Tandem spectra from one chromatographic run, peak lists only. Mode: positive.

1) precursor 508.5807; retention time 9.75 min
strong (>30%): 508.5791
weak (<5%): 254.2489 256.2716 256.2999 282.2838 284.3309 285.3352 338.3766 356.3885 357.4021

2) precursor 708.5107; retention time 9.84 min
strong (>30%): 439.2034 495.2645 551.3286 552.3260 607.3907
medium (5-30%): 363.1766 383.1455 384.1448 608.3937 663.4616

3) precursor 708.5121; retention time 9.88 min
strong (>30%): 439.2054 495.2642 551.3260 552.3307 607.3886
medium (5-30%): 383.1384 440.2027 496.2686 608.3930 663.4446

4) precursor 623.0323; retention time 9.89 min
strong (>30%): 477.9881 540.0068 623.0325
medium (5-30%): 393.9701 413.9774 415.9769 455.9854 475.9971 558.0186 620.7110

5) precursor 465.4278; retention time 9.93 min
strong (>30%): 465.4272
medium (5-30%): 338.3759
weak (<5%): 95.0865 173.0984 191.1807 193.0809 282.3166 355.2741 368.3865 406.4232

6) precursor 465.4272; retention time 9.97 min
strong (>30%): 465.4272
weak (<5%): 95.0865 109.1025 188.0679 198.2279 267.2622 311.2899 338.3771 356.3879 463.3775

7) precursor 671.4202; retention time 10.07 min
strong (>30%): 671.4213
medium (5-30%): 669.4452
weak (<5%): 135.1140 167.0550 212.1936 223.1277 235.1432 519.4561 604.5452 669.5891

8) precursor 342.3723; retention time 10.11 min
strong (>30%): 340.3949
medium (5-30%): 136.1120 188.1984 189.0512 206.0117

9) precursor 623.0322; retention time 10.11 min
strong (>30%): 477.9885 540.0073 620.7043 623.0327
medium (5-30%): 351.9625 393.9702 455.9938 475.9883 541.0144 558.0192

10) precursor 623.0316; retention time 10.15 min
strong (>30%): 477.9861 540.0062 620.7061 623.0309
medium (5-30%): 331.9519 393.9761 413.9707 455.9911 475.9926 558.0213

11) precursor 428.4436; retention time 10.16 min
strong (>30%): 300.3250
medium (5-30%): 301.3379 323.3293 355.3723 426.4402
weak (<5%): 102.0918 119.0836 267.2702 286.2046 338.3752

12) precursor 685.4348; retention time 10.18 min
strong (>30%): 685.4337
weak (<5%): 683.4197

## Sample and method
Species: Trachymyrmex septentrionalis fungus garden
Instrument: maXis
Method: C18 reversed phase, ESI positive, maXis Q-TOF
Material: fungus garden
Extract: dichloromethane:methanol 2:1
Project: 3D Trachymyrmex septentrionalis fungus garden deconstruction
